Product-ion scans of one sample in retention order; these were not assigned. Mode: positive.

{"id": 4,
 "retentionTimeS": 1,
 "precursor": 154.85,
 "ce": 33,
 "mz_array": [95.02, 107.92, 108.91, 110.08, 122.93, 125.99, 135.83, 136.83, 138.00, 155.02],
 "intensity_array": [4, 3, 15, 12, 5, 5, 62, 100, 6, 7]}

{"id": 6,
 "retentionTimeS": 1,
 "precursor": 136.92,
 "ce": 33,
 "mz_array": [118.08, 118.98, 136.88],
 "intensity_array": [3, 100, 3]}

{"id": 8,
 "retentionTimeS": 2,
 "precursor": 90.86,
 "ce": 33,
 "mz_array": [61.20, 62.02, 72.87, 73.90, 90.86],
 "intensity_array": [3, 2, 8, 2, 100]}

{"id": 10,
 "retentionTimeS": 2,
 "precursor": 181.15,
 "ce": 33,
 "mz_array": [132.04, 133.03, 134.06, 135.04, 135.99, 148.85, 160.90, 162.05, 163.04, 164.06],
 "intensity_array": [3, 60, 100, 29, 3, 2, 3, 7, 23, 4]}

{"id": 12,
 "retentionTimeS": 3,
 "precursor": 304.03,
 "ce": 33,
 "mz_array": [110.97, 199.15, 284.92, 286.84],
 "intensity_array": [1, 20, 2, 100]}

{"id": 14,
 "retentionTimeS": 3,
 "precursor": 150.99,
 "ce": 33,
 "mz_array": [89.02, 106.94, 108.85, 122.06, 123.02, 124.02, 131.22, 131.85, 132.83, 150.99],
 "intensity_array": [3, 5, 5, 14, 100, 13, 6, 33, 75, 33]}

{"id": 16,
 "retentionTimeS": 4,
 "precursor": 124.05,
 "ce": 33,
 "mz_array": [56.94, 67.81, 78.94, 95.00, 106.09, 106.91, 123.96],
 "intensity_array": [1, 8, 1, 3, 5, 100, 62]}

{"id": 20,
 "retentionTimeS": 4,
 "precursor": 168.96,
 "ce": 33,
 "mz_array": [108.98, 122.04, 123.09, 132.96, 136.95, 140.14, 140.96, 149.92, 151.04, 152.05],
 "intensity_array": [3, 8, 6, 3, 2, 15, 100, 30, 56, 18]}

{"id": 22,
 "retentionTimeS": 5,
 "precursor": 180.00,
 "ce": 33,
 "mz_array": [122.82, 131.90, 132.93, 133.92, 134.97, 146.84, 151.01, 160.89, 161.85, 162.96],
 "intensity_array": [6, 11, 68, 59, 20, 12, 8, 19, 21, 100]}

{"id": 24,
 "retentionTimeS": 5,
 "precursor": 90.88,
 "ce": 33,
 "mz_array": [61.84, 72.89, 90.95],
 "intensity_array": [6, 9, 100]}

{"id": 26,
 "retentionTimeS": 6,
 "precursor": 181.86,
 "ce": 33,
 "mz_array": [133.02, 133.97, 134.99, 136.01, 148.95, 161.04, 161.89, 162.93, 163.89, 165.02],
 "intensity_array": [48, 100, 40, 4, 2, 2, 3, 5, 15, 2]}

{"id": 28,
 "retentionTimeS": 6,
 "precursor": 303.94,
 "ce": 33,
 "mz_array": [110.90, 199.08, 285.06, 286.29, 286.95],
 "intensity_array": [2, 25, 2, 21, 100]}

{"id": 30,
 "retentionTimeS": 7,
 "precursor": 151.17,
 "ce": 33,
 "mz_array": [106.87, 108.89, 121.98, 123.03, 124.04, 131.14, 131.93, 132.89, 133.93, 151.07],
 "intensity_array": [5, 5, 14, 100, 17, 5, 42, 36, 4, 37]}

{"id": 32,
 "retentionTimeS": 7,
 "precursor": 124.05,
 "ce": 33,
 "mz_array": [56.84, 67.86, 78.92, 94.96, 105.99, 106.98, 123.86],
 "intensity_array": [1, 8, 2, 3, 4, 100, 56]}

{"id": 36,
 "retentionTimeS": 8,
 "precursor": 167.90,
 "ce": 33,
 "mz_array": [120.93, 121.95, 123.06, 134.82, 139.03, 140.03, 149.04, 149.94, 151.16, 167.89],
 "intensity_array": [35, 15, 8, 15, 15, 25, 56, 100, 57, 6]}

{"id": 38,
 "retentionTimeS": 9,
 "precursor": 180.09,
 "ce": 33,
 "mz_array": [131.98, 133.02, 134.03, 135.00, 146.96, 150.87, 160.89, 161.95, 162.96, 180.07],
 "intensity_array": [10, 79, 100, 22, 6, 6, 13, 17, 89, 3]}

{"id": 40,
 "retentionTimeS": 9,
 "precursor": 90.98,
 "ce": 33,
 "mz_array": [61.89, 72.96, 73.91, 90.88],
 "intensity_array": [3, 11, 5, 100]}

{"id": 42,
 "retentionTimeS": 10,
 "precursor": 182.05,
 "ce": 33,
 "mz_array": [133.00, 134.03, 135.00, 136.00, 148.97, 160.84, 161.95, 162.98, 163.90, 165.11],
 "intensity_array": [47, 100, 42, 5, 2, 2, 4, 5, 28, 3]}

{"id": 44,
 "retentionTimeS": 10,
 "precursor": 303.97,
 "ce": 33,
 "mz_array": [110.97, 199.09, 285.24, 286.16, 286.83],
 "intensity_array": [2, 19, 4, 7, 100]}

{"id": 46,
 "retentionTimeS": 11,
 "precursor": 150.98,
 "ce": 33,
 "mz_array": [88.85, 104.97, 106.95, 108.98, 122.14, 122.98, 124.13, 131.71, 132.81, 151.06],
 "intensity_array": [4, 3, 6, 5, 17, 100, 8, 55, 41, 36]}

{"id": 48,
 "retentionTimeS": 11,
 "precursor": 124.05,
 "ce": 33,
 "mz_array": [56.80, 67.91, 78.89, 80.97, 94.95, 105.89, 106.91, 123.90],
 "intensity_array": [2, 8, 2, 1, 2, 3, 100, 57]}

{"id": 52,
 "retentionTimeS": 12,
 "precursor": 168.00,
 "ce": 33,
 "mz_array": [120.98, 121.99, 122.97, 134.80, 138.88, 140.05, 148.90, 149.90, 150.91, 167.94],
 "intensity_array": [20, 15, 5, 6, 9, 16, 28, 100, 43, 3]}

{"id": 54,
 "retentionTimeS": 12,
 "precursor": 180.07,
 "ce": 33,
 "mz_array": [132.07, 132.99, 134.01, 135.11, 146.79, 150.90, 160.84, 161.96, 163.00, 179.96],
 "intensity_array": [11, 79, 92, 23, 5, 7, 15, 18, 100, 4]}

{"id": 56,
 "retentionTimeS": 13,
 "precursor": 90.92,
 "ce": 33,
 "mz_array": [61.74, 72.95, 91.00],
 "intensity_array": [6, 10, 100]}

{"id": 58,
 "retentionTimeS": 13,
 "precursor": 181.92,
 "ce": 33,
 "mz_array": [133.09, 134.06, 135.03, 136.05, 148.95, 160.96, 161.99, 163.22, 163.93, 164.96],
 "intensity_array": [52, 100, 35, 4, 2, 2, 3, 8, 20, 2]}

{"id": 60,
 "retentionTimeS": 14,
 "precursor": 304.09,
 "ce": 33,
 "mz_array": [111.01, 199.23, 286.30, 286.97],
 "intensity_array": [2, 21, 21, 100]}

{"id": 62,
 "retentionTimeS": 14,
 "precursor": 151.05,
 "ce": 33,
 "mz_array": [88.93, 106.92, 109.02, 122.06, 123.04, 124.03, 131.77, 132.87, 133.93, 151.10],
 "intensity_array": [3, 5, 5, 17, 100, 16, 54, 39, 4, 35]}

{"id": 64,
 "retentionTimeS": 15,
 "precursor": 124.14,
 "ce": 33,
 "mz_array": [56.97, 67.77, 78.98, 94.82, 105.92, 106.87, 123.93],
 "intensity_array": [2, 9, 2, 2, 5, 100, 70]}

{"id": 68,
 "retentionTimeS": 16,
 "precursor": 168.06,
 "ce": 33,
 "mz_array": [121.04, 122.02, 123.07, 134.85, 139.11, 140.05, 148.93, 149.93, 151.12, 167.91],
 "intensity_array": [17, 14, 5, 6, 9, 16, 23, 100, 46, 4]}

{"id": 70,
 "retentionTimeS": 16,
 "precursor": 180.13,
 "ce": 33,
 "mz_array": [123.03, 132.15, 132.91, 133.95, 135.08, 146.85, 151.06, 160.84, 161.92, 162.96],
 "intensity_array": [4, 11, 74, 100, 22, 3, 4, 11, 15, 79]}

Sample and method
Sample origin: Nicotiana tabacum
Strain: White Burley
Material: leaf
Method: LC-MS positive ion mode, Thermo LTQ
Study: M-CMV infected Nicotiana tabacum
Repository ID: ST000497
